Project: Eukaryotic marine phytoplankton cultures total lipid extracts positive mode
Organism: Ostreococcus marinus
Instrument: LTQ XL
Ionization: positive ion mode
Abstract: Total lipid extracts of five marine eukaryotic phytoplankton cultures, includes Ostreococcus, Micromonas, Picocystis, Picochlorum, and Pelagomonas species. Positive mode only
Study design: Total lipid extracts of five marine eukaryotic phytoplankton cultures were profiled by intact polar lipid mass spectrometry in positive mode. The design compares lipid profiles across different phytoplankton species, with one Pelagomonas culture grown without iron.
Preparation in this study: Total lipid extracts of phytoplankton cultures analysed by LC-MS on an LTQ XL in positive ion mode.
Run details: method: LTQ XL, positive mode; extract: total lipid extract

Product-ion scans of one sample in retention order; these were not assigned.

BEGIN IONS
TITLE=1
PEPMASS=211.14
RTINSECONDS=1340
123.0744 100
109.0714 87
95.0845 85
97.0921 65
136.9812 61
111.0401 58
193.2260 56
81.0164 21
83.0006 13
151.1405 11
124.9408 7
113.1066 6
99.0526 3
END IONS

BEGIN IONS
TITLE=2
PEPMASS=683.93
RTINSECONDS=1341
665.4061 100
569.3063 64
493.6677 50
429.0870 41
341.0931 39
659.2970 33
198.9019 32
666.2651 32
655.4716 30
664.4194 29
639.3914 28
667.8123 28
623.4299 26
396.3090 25
601.6061 22
610.2122 19
600.1497 19
508.3901 16
467.2275 15
653.6072 15
411.4033 15
243.2822 15
625.1703 15
597.3401 15
650.6852 14
510.4013 13
367.3325 13
622.3406 13
480.1378 13
327.0317 13
378.4191 12
474.2501 12
444.9504 12
646.7158 12
651.6934 12
458.5412 11
END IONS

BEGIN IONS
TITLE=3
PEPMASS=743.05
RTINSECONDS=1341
571.3655 100
569.3788 59
570.5005 55
315.2335 16
313.2985 14
532.4278 10
725.2260 10
724.3499 9
241.0919 6
723.2585 5
549.3914 5
533.2758 4
547.4277 4
711.6599 3
469.0549 3
683.3306 3
311.2542 3
506.5154 3
681.4725 2
449.1358 2
727.0875 2
432.3739 2
548.4539 2
482.3962 2
413.1376 2
333.3237 2
707.3592 2
484.1901 2
479.4134 2
667.5528 2
517.3945 2
710.9772 2
508.2408 2
605.8231 2
589.2446 2
440.5283 1
END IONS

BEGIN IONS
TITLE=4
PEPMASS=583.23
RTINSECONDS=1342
415.2671 100
301.0418 52
257.1378 42
539.3318 40
495.3576 34
177.0824 30
265.1020 27
221.0243 27
309.1321 21
371.2096 15
353.2035 13
327.2104 11
212.9906 9
451.3834 8
397.2026 7
407.1912 7
477.1407 5
311.2410 4
389.0845 4
432.7325 4
564.9771 4
267.0451 3
344.9163 3
283.1598 3
363.1323 3
219.1226 3
343.8793 2
239.0806 2
175.1298 1
179.0285 1
161.0777 1
168.9492 1
372.3377 1
END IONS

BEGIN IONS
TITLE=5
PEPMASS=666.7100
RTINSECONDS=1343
609.2551 100
608.4362 32
497.3472 20
553.3455 16
552.3182 12
610.3176 11
648.9210 7
607.3029 5
648.0930 5
623.2418 4
517.4842 4
554.3371 4
551.1301 4
311.2079 3
498.3520 2
592.9600 2
499.5153 2
640.1088 2
638.3209 2
278.9641 2
269.9930 2
639.0383 2
496.1750 1
591.1475 1
479.1721 1
487.2935 1
545.1378 1
615.8834 1
525.8038 1
650.2994 1
627.5861 1
295.2939 1
617.5034 1
606.0358 1
315.3024 1
END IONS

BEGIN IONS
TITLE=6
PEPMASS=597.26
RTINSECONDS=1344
415.1765 100
315.1033 57
271.1925 44
553.2459 43
509.2861 39
177.0595 28
265.1039 22
309.1675 20
221.0984 17
465.3095 13
371.2584 13
327.2617 12
227.2206 11
353.2148 10
397.1371 9
491.0633 8
377.4330 6
421.2927 5
358.7484 5
283.0621 4
223.1501 4
446.7900 3
579.1706 3
311.2708 3
204.8457 3
219.1137 2
267.2090 2
403.1854 2
175.0540 1
447.4139 1
END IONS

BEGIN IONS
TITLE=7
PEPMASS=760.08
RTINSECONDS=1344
571.4877 100
570.3848 85
742.1551 50
741.1328 42
743.0378 39
569.3504 34
587.4188 28
725.3227 10
588.4377 7
712.2420 7
359.3881 6
713.3402 6
723.2933 6
413.1420 6
724.2309 4
740.1364 4
581.5076 2
305.2787 2
565.2434 2
714.3594 2
531.1462 2
655.4293 2
414.0402 1
449.2399 1
280.9885 1
656.3687 1
586.5068 1
333.2945 1
579.4047 1
676.7227 1
589.5384 1
235.1494 1
265.1907 1
580.5276 1
750.8205 1
END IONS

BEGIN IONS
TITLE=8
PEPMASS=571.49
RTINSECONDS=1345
313.2967 100
312.2609 33
311.3498 27
241.0644 10
315.1671 7
314.2485 5
156.9266 4
449.3386 4
316.1763 4
310.2707 3
478.3652 3
497.4760 3
178.0437 2
242.0508 2
259.9864 2
199.0758 2
171.0812 2
268.2181 2
213.2179 2
309.1345 2
496.5397 2
243.1256 2
475.5148 1
332.3981 1
514.4536 1
257.1440 1
421.4456 1
447.3076 1
288.2586 1
187.0300 1
END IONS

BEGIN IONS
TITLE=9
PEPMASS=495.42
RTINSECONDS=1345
211.0391 100
193.1833 17
439.2601 15
212.1252 9
137.0661 7
267.2894 5
151.0615 4
327.2805 3
285.2216 2
269.2072 2
477.2621 2
271.9910 2
440.1818 2
194.1260 1
459.4021 1
420.4494 1
END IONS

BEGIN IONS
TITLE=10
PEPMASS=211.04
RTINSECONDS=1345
109.1039 100
122.9822 81
95.0566 80
97.0766 73
111.0228 62
80.9592 50
137.0702 39
69.0938 19
193.1141 15
83.0072 14
115.0723 4
71.0508 3
84.8800 2
135.0819 2
125.1485 1
END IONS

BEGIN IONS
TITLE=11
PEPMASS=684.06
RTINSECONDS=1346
495.4655 100
666.5123 36
428.9705 35
569.4833 31
664.6070 24
651.7790 16
494.4062 16
665.4037 14
467.4523 14
340.9555 13
199.0496 13
355.0096 10
627.2681 10
667.2263 8
473.2922 8
601.6132 7
595.1943 7
652.7100 7
483.2252 7
627.9609 7
653.6992 7
650.3571 7
649.3909 7
623.0496 7
610.5548 6
671.0491 6
300.2571 5
674.8202 5
459.3495 5
507.1960 5
409.1208 5
515.1971 5
639.2618 5
536.1036 4
281.0741 4
418.9689 4
END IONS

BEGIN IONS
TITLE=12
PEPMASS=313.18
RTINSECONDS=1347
257.2298 100
109.0104 80
95.0493 59
123.1087 42
239.0688 24
137.0259 22
165.1037 15
96.9984 15
111.1280 14
125.1324 14
151.0718 14
219.2036 13
102.9846 7
258.2197 7
163.1857 7
89.0850 6
149.1489 6
121.1083 4
110.0842 4
221.0979 4
237.2179 4
99.0178 3
107.0458 3
93.0440 3
144.8936 3
173.0883 2
139.9885 2
124.1442 2
117.9779 2
240.1564 2
187.1831 2
95.9900 2
117.0782 1
90.9688 1
115.0377 1
230.2608 1
END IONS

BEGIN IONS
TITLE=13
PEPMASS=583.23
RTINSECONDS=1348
415.2671 100
301.1143 59
257.1918 39
177.0627 33
495.3760 32
539.3013 29
221.1165 27
265.1334 27
309.1614 23
327.2756 14
371.1922 13
353.1304 11
451.3745 10
397.1359 8
212.8740 7
407.2893 6
223.1542 4
477.0627 4
363.3747 3
160.9902 2
239.1695 2
205.0734 2
267.3279 2
565.2293 2
521.0062 2
388.7368 2
175.0443 2
283.2604 1
345.2589 1
311.3340 1
219.0057 1
END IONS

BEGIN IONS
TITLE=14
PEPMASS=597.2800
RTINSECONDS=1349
415.1617 100
315.1215 75
271.1505 43
509.3448 42
553.2901 36
265.0762 30
177.0522 25
221.1184 25
309.1689 23
227.1026 22
327.2144 15
371.2882 14
397.2316 10
465.3052 9
353.0925 8
421.3738 6
490.9712 6
282.9659 5
223.2022 5
579.2587 4
377.2859 4
358.9648 4
175.1595 2
267.1951 2
402.8873 2
446.7822 1
182.9567 1
219.0386 1
END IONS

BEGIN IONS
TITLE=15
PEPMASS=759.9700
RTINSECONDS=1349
569.4152 100
741.1822 87
570.3855 85
742.1568 63
571.4970 57
587.4042 56
740.4656 26
743.2078 18
712.2424 15
588.6154 13
359.3417 11
413.1081 9
713.3339 7
723.4116 6
724.2354 5
341.1606 4
579.6335 3
699.0881 3
725.4515 2
585.8278 2
305.2798 2
495.5373 2
714.5977 2
313.2888 2
415.0605 2
331.2250 2
533.4351 2
709.9788 2
543.5370 2
465.1365 2
327.3374 2
531.2141 2
732.7631 1
578.2991 1
576.3061 1
487.6852 1
END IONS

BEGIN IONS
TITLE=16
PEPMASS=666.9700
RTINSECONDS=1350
609.3126 100
497.1605 27
608.6724 27
553.3494 23
610.3095 22
498.2847 13
552.3783 12
647.5391 10
607.7878 6
648.3912 6
649.3845 6
623.3234 5
591.3514 4
653.6486 4
554.3711 3
593.0309 3
650.3690 3
311.2629 3
369.2900 2
604.2864 2
312.2964 2
619.5341 2
539.5054 2
469.4091 2
611.4695 2
634.6708 2
499.0884 2
640.5598 2
642.3100 2
624.4711 2
565.0580 2
384.6973 2
421.2401 2
486.7093 2
606.2110 2
532.5084 2
END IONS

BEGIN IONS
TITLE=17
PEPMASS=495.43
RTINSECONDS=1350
211.0751 100
212.1794 13
439.2858 13
193.1903 10
151.1635 7
137.1389 6
267.2516 4
476.9087 3
285.3463 3
270.1784 3
440.2185 3
269.2338 2
138.1264 2
479.2950 2
425.4893 1
436.3134 1
229.1433 1
END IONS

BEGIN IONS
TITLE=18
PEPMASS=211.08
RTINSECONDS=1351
95.0548 100
109.0838 69
96.9518 69
111.0444 66
193.1649 60
123.0482 47
81.0688 42
137.1212 41
151.1956 19
82.9999 19
68.9489 6
71.0162 6
124.8372 4
99.0325 4
85.0901 3
121.0088 2
END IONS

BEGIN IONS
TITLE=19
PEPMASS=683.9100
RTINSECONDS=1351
666.4194 100
428.9595 91
665.3030 79
340.9565 61
198.9742 60
664.4965 56
676.1581 41
494.5234 37
646.8238 33
459.0279 33
651.1065 27
667.3616 26
674.0237 25
569.3359 25
652.2357 22
511.4698 22
650.0363 22
510.3146 21
649.1346 20
483.1078 20
645.7648 17
597.3446 17
439.4316 16
637.4211 15
639.5794 15
659.3557 15
467.5734 15
647.5240 14
414.1312 13
538.1227 13
658.1387 13
427.4280 13
423.5016 13
594.9092 12
543.1302 12
610.3829 12
END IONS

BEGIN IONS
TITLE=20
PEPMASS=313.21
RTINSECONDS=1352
257.2591 100
95.0989 64
109.0624 62
123.0981 53
239.1107 46
96.9104 29
137.0584 17
111.0480 10
187.2037 9
219.1062 9
221.2719 9
165.0881 8
102.9958 8
121.0376 8
258.2608 8
151.0956 7
88.9951 7
149.1325 6
240.2271 6
106.9285 5
91.0738 5
163.1969 5
124.9821 5
98.0147 4
237.0017 4
110.1350 3
159.0929 3
131.0011 3
145.0589 3
99.1161 2
177.0495 2
112.0317 2
117.0679 2
172.9596 2
150.0492 2
END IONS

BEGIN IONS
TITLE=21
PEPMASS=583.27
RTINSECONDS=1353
415.2609 100
301.0370 61
495.3134 45
257.1386 39
539.3607 31
176.9744 31
265.1031 27
309.1022 21
221.1194 21
371.2153 17
327.2900 11
363.2608 10
353.2117 10
397.2188 8
212.9123 8
451.3199 6
477.0472 6
407.2100 5
223.1874 4
389.0361 4
267.2285 4
565.3786 4
344.6746 3
283.1207 3
564.7654 3
204.8540 3
432.8678 3
161.0437 2
311.1318 2
175.0475 1
179.0929 1
372.2853 1
169.0742 1
538.5494 1
END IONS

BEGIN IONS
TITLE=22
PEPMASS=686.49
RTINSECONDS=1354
669.2892 100
496.4199 42
667.6108 29
459.1915 25
670.3350 11
495.4846 7
343.1936 4
309.1640 4
625.3669 3
265.1021 3
415.3148 3
221.1397 3
353.0986 3
371.1981 3
581.3413 2
497.4941 2
298.8215 2
460.2846 2
430.9647 1
397.0593 1
211.0052 1
END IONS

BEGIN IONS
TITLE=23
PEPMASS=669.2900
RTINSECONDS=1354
459.2187 100
415.3202 18
265.1019 15
625.2974 14
309.1273 14
371.2880 13
343.1939 12
581.2499 9
221.0847 9
353.1961 8
397.0777 6
267.2141 4
223.1343 4
311.1323 3
283.0564 3
562.8030 3
651.1259 3
298.9979 3
327.2836 3
537.3566 2
239.0497 2
387.1734 2
441.0734 2
449.2073 2
496.4827 2
493.0706 1
211.1778 1
411.0786 1
519.3766 1
END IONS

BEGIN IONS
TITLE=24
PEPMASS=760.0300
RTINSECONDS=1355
570.4183 100
571.3936 87
742.1541 76
741.1025 72
569.4204 65
587.4036 46
743.1151 20
740.3376 12
712.3020 10
413.0604 10
359.2702 9
713.3090 9
588.4219 9
725.2744 8
723.2054 8
724.1550 7
687.3026 5
586.1753 4
727.5281 4
281.8809 4
331.4023 4
699.2770 4
714.2512 4
503.0885 3
281.0974 3
604.5314 3
717.2958 3
581.1767 3
674.7622 3
685.0667 3
639.8309 2
579.2693 2
265.0917 2
565.7589 2
655.3776 2
333.3127 2
END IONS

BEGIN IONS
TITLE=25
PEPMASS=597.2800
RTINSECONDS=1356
415.2958 100
315.0467 51
553.2941 39
271.1719 39
509.2330 32
227.1627 27
177.0826 27
265.1440 25
221.0570 24
309.1450 18
327.2529 17
371.2329 16
353.1328 14
397.1009 9
465.2894 8
377.4461 6
421.2915 6
578.7914 5
358.7274 5
282.9792 4
402.8021 3
490.9443 3
179.1472 3
223.1394 3
579.5216 2
175.1503 2
239.1213 2
267.2862 2
218.8176 2
576.0981 2
183.2105 1
535.1209 1
END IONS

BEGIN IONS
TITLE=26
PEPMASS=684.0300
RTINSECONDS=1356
429.1275 100
666.4028 93
495.3937 60
665.1253 50
340.9802 47
655.1631 33
651.3300 32
459.2626 28
467.4327 26
624.9116 25
355.0601 25
667.2331 24
510.3588 24
569.3135 22
199.0162 21
383.2015 18
433.1805 18
650.2795 18
551.3709 16
435.2017 16
673.5160 16
652.2682 14
647.2697 14
648.3500 14
269.3375 13
419.0752 13
609.1579 13
639.4269 13
657.3486 13
595.3000 13
682.3237 13
653.0733 13
441.2410 13
628.4443 12
412.4595 12
626.2585 12
END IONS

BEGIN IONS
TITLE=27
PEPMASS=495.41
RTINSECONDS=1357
211.0048 100
439.2386 19
193.1109 11
212.0818 11
137.1318 10
440.1205 5
269.2878 5
383.2261 4
477.4889 4
267.2437 3
285.2734 3
151.1152 3
229.1593 2
476.3580 2
395.1597 2
327.0040 1
462.2161 1
286.2889 1
165.1770 1
479.5627 1
464.4149 1
369.1622 1
END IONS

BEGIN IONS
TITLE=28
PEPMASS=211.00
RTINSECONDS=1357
123.0877 100
109.0867 93
95.1200 69
137.0686 62
110.9338 60
193.2323 44
97.0522 29
80.9297 27
83.0722 15
71.0143 9
150.9741 6
67.0970 6
84.9154 4
END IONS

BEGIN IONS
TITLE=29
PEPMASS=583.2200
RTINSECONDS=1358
415.1589 100
301.1600 58
257.0332 45
539.3015 41
495.2408 35
177.0347 31
265.1017 27
371.2611 23
221.1143 23
309.0890 19
353.1217 15
327.2836 15
407.3292 10
397.1675 9
223.1429 7
213.0203 6
363.3190 6
388.9557 6
451.3440 5
345.1822 4
565.0052 4
175.0094 4
477.3020 3
433.0678 2
161.0481 2
476.5770 2
493.0472 2
387.3682 2
266.8845 2
311.2081 1
564.0067 1
537.7673 1
219.0436 1
238.9764 1
162.1440 1
326.6556 1
END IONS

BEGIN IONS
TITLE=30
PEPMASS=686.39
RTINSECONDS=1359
669.2764 100
496.4094 32
459.2222 25
667.7886 17
670.2317 6
495.3921 4
309.0697 4
666.9286 4
343.1334 4
221.0552 3
625.2872 3
265.1008 3
581.2137 3
298.9454 2
353.1711 2
371.2819 2
441.1691 2
415.1470 1
497.4722 1
397.2549 1
223.1514 1
211.1203 1
650.9540 1
END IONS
